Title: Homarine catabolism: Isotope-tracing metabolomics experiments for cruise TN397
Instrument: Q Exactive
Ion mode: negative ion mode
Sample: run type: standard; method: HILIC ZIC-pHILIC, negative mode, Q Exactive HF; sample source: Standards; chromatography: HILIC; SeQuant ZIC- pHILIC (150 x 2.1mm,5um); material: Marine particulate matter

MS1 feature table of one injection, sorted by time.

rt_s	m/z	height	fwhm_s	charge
1216	117.0200	9.4e4	6	-
1216	180.0411	7.1e4	6	-
1216	146.0464	5.6e4	49	-
1216	283.2647	5.4e4	31	-
1216	92.0131	4.8e4	32	-
1216	192.0776	4.2e4	21	-
1216	109.0034	4.1e4	20	-
1216	239.1057	4.0e4	5	-
1216	124.0143	3.8e4	8	-
1217	263.9120	5.0e4	26	-
1217	219.0885	4.3e4	8	-
1217	163.0508	3.8e4	9	-
1218	80.0243	6.3e4	9	-
1218	135.0385	5.6e4	34	-
1218	178.0730	4.5e4	10	-
1218	170.0467	4.5e4	6	-
1218	108.0274	4.4e4	6	-
1218	149.0826	4.1e4	8	-
1219	182.0566	5.5e4	10	-
1219	228.0703	4.4e4	14	-
1221	61.0024	2.1e5	5	-
1221	264.9113	3.7e4	11	-
1222	214.0806	6.5e4	72	-
1222	190.0618	4.5e4	44	-
1223	61.0269	8.4e4	15	-
1223	207.9531	6.2e4	11	-
1224	105.0448	4.8e5	4	-
1224	133.9843	2.2e5	237	-
1224	84.0444	6.4e4	67	-
1225	61.0096	6.7e4	21	-
1226	61.0175	4.1e5	8	-
1228	136.0144	5.0e4	37	-
1229	96.9590	2.0e5	6	-
1229	100.9846	1.3e5	361	-
1229	168.0773	5.7e4	34	-
1229	182.0567	4.1e4	10	-
1229	61.0020	2.4e5	6	-
1232	230.1049	6.5e4	80	-
1233	243.1001	5.1e4	41	-
1233	242.1049	3.8e4	7	-
1234	213.0889	7.1e4	21	-
1234	131.0435	6.2e4	18	-
1234	69.0163	5.9e4	32	-
1234	137.0712	5.6e4	25	-
1234	188.0939	5.3e4	7	-
1234	215.0938	5.3e4	11	-
1234	123.0667	5.3e4	16	-
1234	124.0143	4.2e4	30	-
1235	219.0886	5.0e4	27	-
1236	139.0617	5.5e4	9	-
1236	121.0034	4.7e4	17	-
1236	112.9846	4.6e4	8	-
1236	153.0411	3.8e4	15	-
1236	77.0134	3.7e4	12	-
1237	227.0763	4.0e4	18	-
1237	82.0481	3.9e4	25	-
1238	99.0441	3.8e4	9	-
1240	190.0619	6.0e4	50	-
1240	167.0569	5.2e4	33	-
1240	217.0729	4.6e4	15	-
1240	117.9277	4.1e4	22	-
1241	148.0622	6.4e4	20	-
1241	180.0410	4.9e4	21	-
1241	112.0394	1.5e5	12	-
1241	121.0591	8.7e4	6	-
1241	141.0662	6.1e4	16	-
1241	80.0243	5.7e4	32	-
1241	229.0845	5.0e4	27	-
1241	149.0826	4.9e4	22	-
1241	186.0668	4.4e4	8	-
1242	192.0776	5.7e4	23	-
1243	125.0347	3.6e5	55	-
1243	119.0241	3.1e5	27	-
1243	172.0623	2.5e5	20	-
1243	104.0244	2.3e5	16	-
1243	134.0715	1.9e5	26	-
1243	151.0506	1.1e5	28	-
1243	174.0781	9.6e4	17	-
1243	169.0514	9.4e4	17	-
1243	80.9158	7.5e4	33	-
1243	168.0409	6.9e4	32	-
1243	155.0455	6.5e4	32	-
1243	92.0131	6.4e4	25	-
1243	112.0507	6.0e4	16	-
1243	164.0572	5.9e4	17	-
1243	136.0144	5.4e4	44	-
1243	164.0653	5.3e4	23	-
1243	88.0394	5.0e4	36	-
1243	125.0541	4.9e4	10	-
1243	152.0823	4.9e4	8	-
1243	151.0699	4.9e4	34	-
1243	181.0727	4.8e4	4	-
1243	249.9707	4.4e4	57	-
1243	174.0417	4.3e4	17	-
1243	160.0704	4.3e4	10	-
1243	164.9388	4.2e4	15	-
1243	145.0400	4.0e4	16	-
1243	244.0842	3.8e4	16	-
1244	61.0172	2.7e5	8	-
1245	218.0682	6.0e4	14	-
1245	61.0366	6.0e4	16	-
1245	256.9469	5.2e4	38	-
1245	106.0163	4.2e4	12	-
1246	213.0891	6.2e4	24	-
1246	283.2647	5.3e4	40	-
1248	132.0388	5.5e4	17	-
1248	171.1385	4.2e4	26	-
1249	122.0714	6.5e4	74	-
1251	115.0058	5.5e4	42	-
1252	61.0272	7.5e4	15	-
1254	222.9299	4.8e4	70	-
1254	93.0003	4.7e4	57	-
1254	117.9277	3.8e4	9	-
1255	91.0210	2.0e5	150	-
1255	61.0270	9.0e4	8	-
1255	243.1001	5.1e4	6	-
1256	78.9178	6.3e4	91	-
1259	61.0368	6.1e4	10	-
1259	168.0773	5.8e4	31	-
1259	230.1048	5.6e4	28	-
1259	112.0506	5.3e4	14	-
1259	112.0030	4.2e4	17	-
1260	228.0699	4.3e4	17	-
1261	109.0034	5.1e4	12	-
1262	61.0085	8.9e4	19	-
1262	125.0711	6.9e4	47	-
1262	126.0664	6.3e4	35	-
1262	137.0712	4.3e4	7	-
1262	146.0465	4.1e4	28	-
1262	144.0195	4.0e4	17	-
1263	99.0190	4.0e5	31	-
1263	208.9498	5.6e4	65	-
1263	157.0115	5.6e4	8	-
1263	164.0572	4.2e4	15	-
1264	225.0893	6.0e4	48	-
1264	151.0699	3.7e4	8	-
1265	61.0088	9.1e4	19	-
1265	83.0321	4.8e4	43	-
1265	69.0163	4.5e4	9	-
1265	122.0432	4.0e4	9	-
1267	256.9470	5.7e4	12	-
1267	61.0431	5.1e4	10	-
1267	106.0163	4.3e4	9	-
1267	229.0843	4.1e4	10	-
1268	182.0566	3.7e4	6	-
1269	68.0243	6.0e4	24	-
1269	218.0683	5.7e4	10	-
1270	61.0175	4.5e5	13	-
1270	222.9299	5.6e4	13	-
1270	123.0667	4.8e4	32	-
1270	226.0736	4.2e4	13	-
1271	61.9982	1.2e5	20	-
1271	243.1002	5.1e4	7	-
1271	114.0551	5.0e4	71	-
1271	171.1385	3.8e4	19	-
1272	61.0359	1.2e5	13	-
1272	61.0269	9.3e4	19	-
1273	117.0201	8.1e4	6	-
1273	220.0841	5.7e4	7	-
1274	214.0804	8.6e4	27	-
1274	264.9113	4.0e4	14	-
1277	61.0268	7.6e4	27	-
1277	227.0767	4.0e4	21	-
1278	69.0164	5.7e4	10	-
1278	82.0481	4.3e4	16	-
1278	188.0938	4.2e4	9	-
1278	243.1001	3.7e4	6	-
1279	171.1385	4.5e4	13	-
1279	143.0455	3.8e4	10	-
1281	217.0730	6.3e4	50	-
1281	232.0842	5.8e4	13	-
1281	207.0885	4.8e4	10	-
1281	240.0893	4.0e4	8	-
1282	164.0653	7.0e4	5	-
1282	256.9469	5.3e4	11	-
1283	61.0367	6.5e4	21	-
1283	178.0730	4.6e4	32	-
1283	164.0571	4.5e4	7	-
1283	164.9389	4.4e4	27	-
1283	218.0683	4.1e4	12	-
1285	220.0839	5.8e4	46	-
1286	93.0196	8.8e4	23	-
1286	174.9407	4.1e4	25	-
1288	157.0115	6.7e4	25	-
1289	61.0271	8.6e4	58	-
1289	112.9846	5.1e4	19	-
1289	113.0234	4.0e4	18	-
1290	239.1053	4.3e4	9	-
1290	124.0588	3.7e4	9	-
1291	109.9410	8.0e4	60	-
1291	283.2649	6.2e4	8	-
1291	243.1001	4.2e4	15	-
1292	136.0144	7.5e4	16	-
1292	214.0801	7.3e4	20	-
1292	112.0507	6.8e4	28	-
1292	88.0393	5.3e4	57	-
1292	110.0369	5.0e4	39	-
1292	153.0662	5.0e4	13	-
1292	255.1004	4.6e4	13	-
1292	137.0712	4.5e4	23	-
